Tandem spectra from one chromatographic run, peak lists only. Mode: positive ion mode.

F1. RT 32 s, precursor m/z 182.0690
91.0535 | 2; 95.0499 | 2; 119.0487 | 14; 123.0435 | 36; 136.0758 | 100; 137.0789 | 5; 147.0435 | 10; 165.0541 | 69; 166.0574 | 3

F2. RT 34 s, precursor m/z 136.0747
91.0526 | 6; 119.0505 | 33; 136.0755 | 100

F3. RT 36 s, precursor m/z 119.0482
91.0539 | 44; 119.0486 | 100

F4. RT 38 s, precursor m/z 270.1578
93.0669 | 3; 120.0823 | 6; 137.0410 | 5; 140.0660 | 4; 141.0654 | 12; 149.1082 | 2; 156.0750 | 3; 165.1015 | 15; 183.0864 | 2; 183.1115 | 13; 192.1148 | 6; 194.0983 | 3; 206.0863 | 2; 210.1262 | 8; 211.1072 | 83; 211.2686 | 2; 212.1092 | 14; 224.1022 | 2; 225.8907 | 3; 228.1351 | 8; 231.0043 | 2; 233.0661 | 2; 253.1269 | 4; 259.0561 | 3; 270.1577 | 100

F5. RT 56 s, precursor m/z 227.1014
120.0260 | 13; 125.0695 | 25; 128.9515 | 10; 141.9779 | 17; 146.9613 | 16; 153.0433 | 18; 154.0761 | 12; 163.9394 | 12; 179.0579 | 17; 181.1329 | 23; 200.0630 | 23; 205.0563 | 13; 209.1301 | 100; 210.1411 | 9; 221.0451 | 10; 225.0177 | 13; 227.0999 | 73

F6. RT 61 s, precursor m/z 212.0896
84.9590 | 9; 120.9408 | 9; 125.9821 | 6; 128.9702 | 7; 131.9310 | 7; 147.1179 | 5; 151.0960 | 8; 166.0854 | 11; 167.0876 | 6; 188.9740 | 7; 195.0766 | 7; 195.1248 | 12; 212.0919 | 100

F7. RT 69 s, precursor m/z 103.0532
84.9578 | 14; 85.0665 | 8; 103.0535 | 100

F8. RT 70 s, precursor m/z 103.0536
77.0396 | 12; 98.0319 | 6; 103.0537 | 100

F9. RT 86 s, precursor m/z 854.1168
234.0728 | 6; 235.0921 | 6; 328.3898 | 5; 372.0246 | 5; 375.7429 | 7; 386.0852 | 9; 412.9831 | 5; 465.1502 | 10; 475.2475 | 9; 558.0259 | 8; 559.7541 | 5; 578.1277 | 5; 579.8265 | 8; 628.4689 | 6; 644.0175 | 100; 645.0006 | 10; 645.0505 | 7; 664.1525 | 5; 693.9039 | 6; 704.1392 | 5; 722.8450 | 5; 759.9404 | 4

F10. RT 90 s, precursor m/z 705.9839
130.9983 | 7; 135.0000 | 8; 212.9830 | 15; 270.9959 | 7; 272.9223 | 7; 322.8597 | 5; 378.9538 | 8; 418.4171 | 8; 456.0132 | 11; 456.9856 | 6; 466.0175 | 7; 470.9741 | 15; 475.0843 | 5; 497.8466 | 6; 510.9749 | 7; 516.4639 | 6; 518.0021 | 7; 519.9781 | 6; 541.9708 | 9; 602.0410 | 6; 624.0342 | 7; 643.6835 | 8; 643.8926 | 5; 644.0040 | 100; 645.0135 | 15; 646.0984 | 5; 649.7532 | 6; 666.4458 | 6; 676.7911 | 10; 677.9838 | 6; 680.0102 | 5; 685.9927 | 5; 687.9844 | 7; 705.9860 | 23

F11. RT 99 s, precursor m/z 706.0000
90.9755 | 6; 167.0195 | 5; 265.9335 | 6; 293.0386 | 10; 339.2231 | 4; 371.9812 | 5; 440.4207 | 7; 446.8785 | 6; 518.0157 | 5; 520.9817 | 6; 550.9044 | 5; 580.2278 | 5; 602.0276 | 6; 644.0105 | 100; 644.9448 | 7; 645.0031 | 13; 655.7675 | 5; 665.9458 | 4; 672.9791 | 6

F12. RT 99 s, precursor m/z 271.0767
112.0211 | 6; 131.0542 | 4; 140.0170 | 100; 141.0173 | 13; 141.9590 | 4; 158.0081 | 5; 166.0269 | 7; 182.0254 | 66; 183.0284 | 5; 190.0298 | 10; 199.0633 | 6; 203.0280 | 7; 208.0432 | 44; 225.0648 | 21; 251.9960 | 5; 253.0109 | 6; 254.0440 | 8; 261.1444 | 9; 271.0764 | 17

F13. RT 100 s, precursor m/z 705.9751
86.0955 | 12; 125.0555 | 5; 333.9497 | 4; 352.0269 | 4; 434.0318 | 4; 435.9716 | 3; 473.2440 | 7; 490.9844 | 4; 499.9870 | 4; 528.0558 | 4; 552.7828 | 4; 564.4809 | 7; 573.9592 | 5; 602.0287 | 5; 607.2527 | 4; 622.0355 | 6; 627.9722 | 4; 644.0084 | 100; 644.8868 | 4; 645.0013 | 6; 660.4260 | 4; 665.9728 | 5; 690.0881 | 4; 705.9821 | 29

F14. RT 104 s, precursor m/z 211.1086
75.0234 | 4; 86.0589 | 9; 94.0260 | 4; 98.0605 | 10; 110.1062 | 4; 114.0549 | 3; 150.0619 | 4; 176.9786 | 3; 181.9459 | 3; 184.9624 | 3; 211.1066 | 100

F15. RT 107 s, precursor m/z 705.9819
86.0901 | 8; 90.9760 | 11; 246.9372 | 9; 296.0137 | 6; 354.8500 | 10; 376.9371 | 6; 383.0948 | 8; 395.0106 | 7; 399.9816 | 10; 432.1825 | 6; 448.9930 | 5; 479.9882 | 11; 493.8286 | 7; 499.9943 | 6; 541.9891 | 6; 553.5278 | 12; 575.9579 | 7; 602.0237 | 7; 602.0437 | 7; 622.0537 | 5; 629.8430 | 10; 644.0128 | 100; 645.0142 | 7; 657.9623 | 6; 658.8941 | 10; 682.9095 | 6; 685.9521 | 6; 685.9924 | 5

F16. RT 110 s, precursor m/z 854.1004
135.0037 | 5; 228.9456 | 5; 251.1022 | 6; 292.1498 | 5; 565.6403 | 5; 567.0308 | 4; 574.0804 | 6; 590.3978 | 5; 594.1836 | 4; 603.7010 | 5; 619.0024 | 4; 622.2719 | 7; 628.5896 | 7; 636.3630 | 4; 636.5978 | 13; 643.0641 | 6; 644.0114 | 100; 644.7263 | 5; 645.0112 | 34; 645.1166 | 5; 702.4354 | 5; 768.5928 | 4

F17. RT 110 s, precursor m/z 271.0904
135.1196 | 4; 140.0168 | 100; 141.0198 | 4; 142.0098 | 12; 142.0332 | 4; 148.9994 | 7; 165.9058 | 7; 167.0244 | 4; 182.0280 | 51; 185.0106 | 6; 197.0929 | 4; 208.0064 | 4; 208.0435 | 41; 225.0688 | 9; 226.0728 | 4; 229.0312 | 5; 234.9564 | 4; 241.8862 | 5; 255.1176 | 7; 266.9065 | 4

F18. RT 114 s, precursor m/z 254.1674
84.0429 | 16; 86.0602 | 19; 87.0473 | 17; 124.0339 | 24; 167.1244 | 28; 168.1210 | 17; 168.9473 | 16; 170.0288 | 13; 194.1142 | 26; 195.0694 | 25; 195.1175 | 100; 198.9272 | 15; 231.9304 | 15; 234.9586 | 20; 238.0674 | 34

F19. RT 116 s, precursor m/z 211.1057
86.0603 | 7; 98.0613 | 5; 109.0995 | 3; 114.0566 | 10; 165.0120 | 3; 181.0417 | 3; 211.1067 | 100

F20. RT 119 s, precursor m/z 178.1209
91.0530 | 5; 98.9826 | 4; 119.0499 | 26; 130.9708 | 7; 140.9619 | 9; 149.0144 | 3; 154.9324 | 5; 178.1219 | 100

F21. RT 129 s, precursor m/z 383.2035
97.9963 | 2; 112.0899 | 3; 116.0704 | 11; 136.0778 | 2; 141.1153 | 2; 143.9885 | 3; 169.0184 | 2; 175.1172 | 2; 189.1219 | 2; 198.9442 | 3; 204.0640 | 2; 209.0858 | 3; 211.1219 | 2; 217.0901 | 2; 221.0837 | 2; 240.1451 | 3; 241.1416 | 3; 257.1035 | 2; 267.0950 | 2; 268.1396 | 18; 269.0269 | 2; 269.1442 | 2; 285.0121 | 2; 286.1190 | 2; 286.1537 | 12; 297.1471 | 2; 304.0801 | 3; 312.1870 | 2; 321.2032 | 2; 323.1701 | 2; 324.1523 | 3; 325.2108 | 3; 360.9198 | 4; 381.1424 | 2; 381.6544 | 2; 383.2059 | 100

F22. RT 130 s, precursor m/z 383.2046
98.0341 | 1; 112.0851 | 3; 116.0688 | 8; 129.0674 | 2; 140.0792 | 2; 157.0202 | 1; 179.0021 | 1; 181.0983 | 3; 191.0835 | 1; 199.0867 | 2; 200.1061 | 1; 208.1081 | 2; 209.0932 | 8; 223.1183 | 2; 240.1455 | 11; 241.1448 | 1; 251.1134 | 4; 254.1621 | 1; 263.1449 | 1; 267.1221 | 1; 268.1101 | 1; 268.1416 | 14; 269.1236 | 2; 286.1495 | 5; 312.0359 | 1; 323.1620 | 2; 336.7766 | 2; 345.1113 | 1; 355.1127 | 2; 357.0999 | 1; 363.1750 | 1; 367.1782 | 1; 381.1055 | 1; 381.1542 | 2; 381.3009 | 1; 383.2049 | 100

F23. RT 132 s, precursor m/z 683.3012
133.0618 | 8; 183.0766 | 8; 186.0622 | 8; 204.0850 | 8; 224.1003 | 17; 244.1330 | 22; 246.1365 | 10; 256.0540 | 10; 259.1070 | 8; 268.1193 | 9; 282.1066 | 8; 286.1314 | 9; 302.1442 | 10; 326.1364 | 21; 363.1581 | 12; 365.1018 | 8; 373.1491 | 12; 383.2085 | 9; 385.1595 | 14; 392.1796 | 10; 393.0506 | 13; 414.1958 | 10; 415.2270 | 13; 427.0505 | 9; 431.1089 | 17; 440.1769 | 25; 449.9282 | 13; 511.2541 | 40; 513.2510 | 15; 517.9876 | 9; 553.3013 | 10; 581.1579 | 10; 608.9376 | 14; 622.0295 | 18; 674.0424 | 12; 683.2974 | 100

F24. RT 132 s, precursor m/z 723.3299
127.0838 | 8; 142.0446 | 8; 171.0754 | 35; 181.0591 | 9; 183.1609 | 8; 185.1029 | 7; 189.0732 | 9; 268.1315 | 13; 286.1392 | 9; 287.1420 | 8; 321.0925 | 10; 323.0909 | 7; 343.1606 | 7; 366.1797 | 7; 420.1151 | 8; 426.0824 | 8; 438.2003 | 8; 466.9877 | 10; 469.0788 | 10; 489.5925 | 7; 496.8825 | 7; 505.0598 | 8; 533.1844 | 7; 536.2565 | 8; 540.1526 | 7; 541.5997 | 9; 553.2659 | 50; 602.0529 | 7; 614.2002 | 11; 617.4348 | 8; 639.1898 | 8; 646.2419 | 10; 705.3523 | 9; 721.2545 | 18; 721.3165 | 8; 723.3278 | 100

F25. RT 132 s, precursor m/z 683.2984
118.8573 | 9; 149.0119 | 9; 153.1053 | 10; 165.1060 | 9; 172.0777 | 13; 226.1232 | 18; 241.0274 | 10; 244.1289 | 26; 268.1223 | 18; 270.1143 | 11; 298.2226 | 11; 336.1178 | 12; 363.1609 | 10; 372.1209 | 10; 373.1548 | 22; 394.1726 | 10; 404.2085 | 10; 412.1752 | 9; 414.1973 | 44; 426.1936 | 14; 426.9790 | 11; 444.1266 | 9; 479.0814 | 10; 491.1293 | 10; 511.2596 | 27; 513.2535 | 12; 568.2735 | 9; 585.2744 | 9; 590.2661 | 9; 622.0311 | 11; 639.1636 | 13; 655.1952 | 10; 664.1993 | 10; 666.1844 | 10; 681.3167 | 17; 683.3004 | 100

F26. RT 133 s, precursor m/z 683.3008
127.0899 | 11; 155.0779 | 16; 179.9907 | 8; 181.0568 | 12; 197.1059 | 12; 202.0713 | 8; 224.0231 | 8; 244.1302 | 25; 259.0654 | 11; 268.1346 | 8; 271.1030 | 11; 314.0983 | 8; 339.1747 | 11; 362.1267 | 7; 362.1660 | 7; 373.1562 | 7; 382.2094 | 10; 393.0028 | 8; 396.1374 | 10; 402.0398 | 7; 405.0824 | 7; 414.1970 | 32; 415.2049 | 9; 424.1834 | 8; 425.2164 | 8; 436.1805 | 8; 511.2492 | 31; 512.2556 | 15; 513.2524 | 13; 551.1801 | 10; 580.2629 | 12; 622.0408 | 39; 631.2739 | 9; 666.3016 | 10; 681.3251 | 13; 683.3004 | 100

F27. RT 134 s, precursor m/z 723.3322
142.0508 | 4; 143.0784 | 4; 171.0759 | 15; 172.0754 | 4; 179.0038 | 6; 183.0805 | 9; 184.1091 | 7; 189.0876 | 6; 209.0934 | 4; 211.1077 | 6; 240.1336 | 6; 250.1150 | 3; 252.0773 | 3; 268.1283 | 16; 276.0249 | 5; 286.1382 | 19; 287.1428 | 9; 335.1735 | 4; 338.1851 | 5; 395.1341 | 3; 412.6571 | 4; 438.1987 | 10; 456.2191 | 7; 468.9807 | 4; 507.1394 | 7; 553.2607 | 31; 554.2622 | 14; 558.1724 | 6; 610.2823 | 5; 622.0385 | 4; 622.7702 | 4; 629.6664 | 4; 636.5558 | 4; 642.1401 | 4; 720.9080 | 4; 723.3301 | 100

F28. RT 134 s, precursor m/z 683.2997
141.1005 | 9; 155.0828 | 6; 171.0786 | 6; 204.0517 | 9; 206.0888 | 6; 211.1100 | 5; 224.1038 | 7; 226.1239 | 7; 244.1295 | 19; 286.1400 | 12; 301.1482 | 11; 337.1637 | 5; 339.1739 | 9; 343.1255 | 7; 373.1634 | 12; 374.1717 | 12; 383.1536 | 6; 396.1925 | 5; 414.2030 | 27; 415.2000 | 7; 417.1888 | 5; 422.1658 | 10; 436.1809 | 7; 436.2174 | 12; 440.1719 | 10; 441.1806 | 9; 511.2460 | 63; 512.2607 | 25; 513.2693 | 5; 551.1702 | 5; 591.2397 | 5; 608.2617 | 9; 621.8807 | 5; 622.0206 | 11; 650.2349 | 8; 683.2987 | 100

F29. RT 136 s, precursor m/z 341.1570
125.0699 | 2; 135.0560 | 6; 136.0637 | 3; 149.0852 | 2; 163.0526 | 8; 177.0754 | 3; 181.0591 | 12; 192.0766 | 7; 197.0983 | 2; 207.0796 | 2; 217.0784 | 2; 218.0973 | 9; 220.0715 | 6; 220.1089 | 9; 223.1141 | 2; 236.1006 | 20; 236.2541 | 2; 237.1068 | 6; 238.0816 | 9; 238.1241 | 6; 239.0866 | 3; 239.7543 | 2; 240.1107 | 7; 246.0777 | 2; 255.1268 | 2; 264.0925 | 11; 268.1312 | 2; 282.1057 | 37; 296.1391 | 2; 297.1308 | 6; 298.1339 | 2; 299.1408 | 2; 306.1225 | 4; 313.0799 | 3; 324.1185 | 3; 341.1584 | 100

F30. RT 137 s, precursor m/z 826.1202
144.0838 | 3; 188.0706 | 26; 189.0735 | 3; 205.0967 | 25; 206.1022 | 3; 351.9612 | 2; 475.9941 | 4; 477.9927 | 2; 540.0119 | 6; 558.0215 | 2; 622.0288 | 100; 623.0302 | 12

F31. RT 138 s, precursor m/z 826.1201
146.0598 | 7; 159.0893 | 4; 188.0714 | 33; 189.0740 | 3; 205.0966 | 37; 206.1020 | 10; 207.9552 | 2; 229.9907 | 2; 245.9443 | 3; 267.9427 | 2; 269.9377 | 2; 274.9299 | 2; 291.9382 | 2; 292.9207 | 2; 393.9672 | 3; 455.9845 | 5; 475.9926 | 3; 477.9899 | 3; 540.0110 | 7; 558.0137 | 3; 621.9512 | 3; 622.0289 | 100; 623.0333 | 14; 624.0388 | 2

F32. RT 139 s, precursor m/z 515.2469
85.0257 | 6; 127.0850 | 6; 137.0690 | 14; 141.0630 | 15; 148.0506 | 6; 153.0980 | 6; 159.0779 | 21; 185.0925 | 8; 188.9270 | 9; 189.0848 | 19; 197.1282 | 9; 215.1383 | 6; 220.0945 | 8; 224.0993 | 7; 226.9262 | 7; 235.1119 | 6; 247.0182 | 7; 250.1201 | 6; 254.1483 | 20; 258.0332 | 9; 272.1591 | 10; 281.1126 | 7; 293.2149 | 6; 301.1515 | 6; 302.0913 | 6; 308.1180 | 6; 329.1820 | 13; 350.0469 | 6; 379.0337 | 7; 396.2264 | 6; 411.8024 | 6; 419.0890 | 9; 472.1381 | 7; 502.1421 | 8; 513.4103 | 7; 515.2418 | 100

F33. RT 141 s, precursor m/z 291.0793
85.0854 | 2; 100.9912 | 4; 101.0444 | 2; 115.9613 | 3; 116.9631 | 3; 133.0188 | 2; 140.0193 | 3; 146.0217 | 2; 150.0780 | 4; 159.0328 | 5; 159.0773 | 2; 160.0196 | 2; 165.0137 | 4; 169.0943 | 3; 176.0823 | 3; 181.0749 | 2; 189.0416 | 5; 203.0576 | 7; 207.0541 | 4; 208.0556 | 2; 217.0723 | 3; 221.0646 | 5; 225.0220 | 3; 231.0536 | 3; 231.0855 | 9; 232.0779 | 2; 237.0381 | 3; 262.0952 | 2; 265.0911 | 2; 289.0031 | 2; 289.0878 | 100; 291.0769 | 22

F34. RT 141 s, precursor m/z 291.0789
115.0062 | 3; 133.0179 | 3; 135.1208 | 2; 177.0454 | 2; 180.9955 | 2; 217.0980 | 3; 231.0830 | 11; 289.0892 | 100; 291.0806 | 20

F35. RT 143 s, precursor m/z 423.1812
90.0619 | 3; 103.0449 | 4; 170.0680 | 4; 171.1531 | 3; 173.0013 | 4; 179.0920 | 4; 185.0694 | 3; 190.0658 | 3; 194.0665 | 3; 198.1303 | 3; 216.9861 | 3; 217.0689 | 3; 219.0821 | 5; 235.0848 | 7; 249.0124 | 5; 261.1336 | 52; 261.1937 | 4; 262.1400 | 9; 264.1102 | 3; 276.1722 | 3; 289.0977 | 3; 292.1101 | 6; 295.0921 | 4; 307.0538 | 4; 323.0257 | 3; 336.1420 | 3; 341.1197 | 3; 344.2115 | 3; 355.1069 | 3; 375.1042 | 3; 394.4376 | 5; 401.1216 | 3; 404.1010 | 3; 420.6947 | 3; 421.1192 | 8; 423.1812 | 100

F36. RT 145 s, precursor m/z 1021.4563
155.0817 | 4; 169.0941 | 5; 183.1088 | 5; 187.0787 | 6; 247.0566 | 4; 251.9227 | 5; 268.1227 | 6; 327.1509 | 4; 379.1816 | 5; 414.1930 | 6; 426.2036 | 7; 473.1885 | 5; 483.2306 | 5; 511.2031 | 5; 511.2440 | 30; 512.2519 | 17; 592.2850 | 5; 599.3027 | 5; 614.8567 | 5; 630.1310 | 5; 649.7902 | 5; 681.3319 | 6; 682.3148 | 6; 704.8318 | 4; 722.3459 | 4; 778.3703 | 20; 781.3734 | 6; 811.7255 | 5; 835.4003 | 6; 836.3912 | 10; 843.1317 | 4; 930.5073 | 4; 974.2955 | 6; 974.5201 | 4; 977.1456 | 5; 1021.4602 | 100

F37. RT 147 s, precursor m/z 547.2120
86.0966 | 3; 93.0696 | 5; 133.0981 | 3; 157.1023 | 4; 177.1073 | 4; 180.0735 | 5; 182.0375 | 5; 196.0596 | 3; 201.0851 | 4; 211.1071 | 3; 218.0847 | 4; 284.1307 | 3; 305.0108 | 3; 305.0769 | 6; 330.1129 | 3; 331.1733 | 3; 333.0963 | 3; 375.2043 | 3; 393.2084 | 56; 394.2092 | 7; 414.1253 | 6; 421.9758 | 4; 439.1191 | 3; 451.7414 | 3; 455.1521 | 9; 456.1738 | 6; 457.1727 | 4; 459.6716 | 3; 496.1122 | 4; 510.2406 | 3; 514.7023 | 3; 530.2349 | 4; 533.2308 | 3; 537.1729 | 4; 545.2613 | 5; 547.2121 | 100

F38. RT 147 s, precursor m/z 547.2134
86.0951 | 3; 146.9879 | 4; 147.0328 | 3; 156.1043 | 3; 183.1131 | 3; 215.9207 | 4; 231.0614 | 3; 258.1126 | 3; 302.0831 | 4; 322.1233 | 4; 323.1612 | 3; 327.9685 | 3; 375.1949 | 6; 376.2037 | 6; 387.9193 | 3; 393.2107 | 36; 394.2125 | 7; 395.2103 | 5; 409.1972 | 3; 411.1444 | 4; 419.1706 | 3; 431.1580 | 8; 443.2023 | 4; 454.2743 | 3; 455.1672 | 14; 458.1721 | 3; 460.0737 | 3; 492.1317 | 3; 492.2723 | 3; 508.2882 | 4; 513.6612 | 3; 525.4337 | 4; 526.1935 | 6; 544.2559 | 3; 545.2452 | 4; 547.2179 | 100

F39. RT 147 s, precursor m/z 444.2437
86.0765 | 9; 89.0618 | 22; 116.0716 | 8; 121.0826 | 9; 127.0839 | 9; 141.0664 | 16; 157.1396 | 9; 171.0788 | 7; 173.0889 | 10; 198.0880 | 18; 220.1546 | 8; 231.1097 | 9; 239.0280 | 7; 249.1176 | 10; 261.1425 | 13; 266.8393 | 8; 268.1416 | 10; 283.1872 | 7; 285.0429 | 9; 285.9454 | 7; 288.2020 | 8; 296.1070 | 9; 300.1133 | 12; 316.1036 | 8; 321.1145 | 8; 327.1844 | 17; 332.1403 | 7; 355.1287 | 8; 357.1848 | 10; 361.1786 | 10; 365.1531 | 9; 377.6500 | 9; 398.2337 | 9; 406.0208 | 7; 442.1509 | 12; 444.2489 | 100

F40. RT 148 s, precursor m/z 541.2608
89.0598 | 39; 123.0635 | 7; 129.1034 | 9; 133.0907 | 16; 169.0252 | 12; 177.1127 | 11; 178.1155 | 8; 186.7915 | 9; 195.0818 | 8; 208.1151 | 9; 225.1177 | 12; 261.1353 | 12; 272.1597 | 12; 286.1368 | 8; 312.0978 | 8; 329.1068 | 11; 331.6617 | 9; 335.0123 | 10; 341.1848 | 17; 343.1657 | 8; 356.1794 | 8; 369.1645 | 10; 372.1122 | 8; 408.1790 | 11; 410.1450 | 9; 427.1812 | 8; 457.2214 | 9; 459.0937 | 10; 525.2241 | 74; 526.2114 | 8; 526.2369 | 12; 538.1585 | 9; 538.6971 | 9; 539.1801 | 15; 539.7079 | 8; 541.2677 | 100

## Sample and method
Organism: Homo sapiens
MS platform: maXis
Study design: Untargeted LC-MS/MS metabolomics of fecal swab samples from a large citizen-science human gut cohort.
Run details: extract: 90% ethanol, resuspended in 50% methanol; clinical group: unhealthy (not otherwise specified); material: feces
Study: AmericanGut3K dataset
Tags: Fecal
Accession: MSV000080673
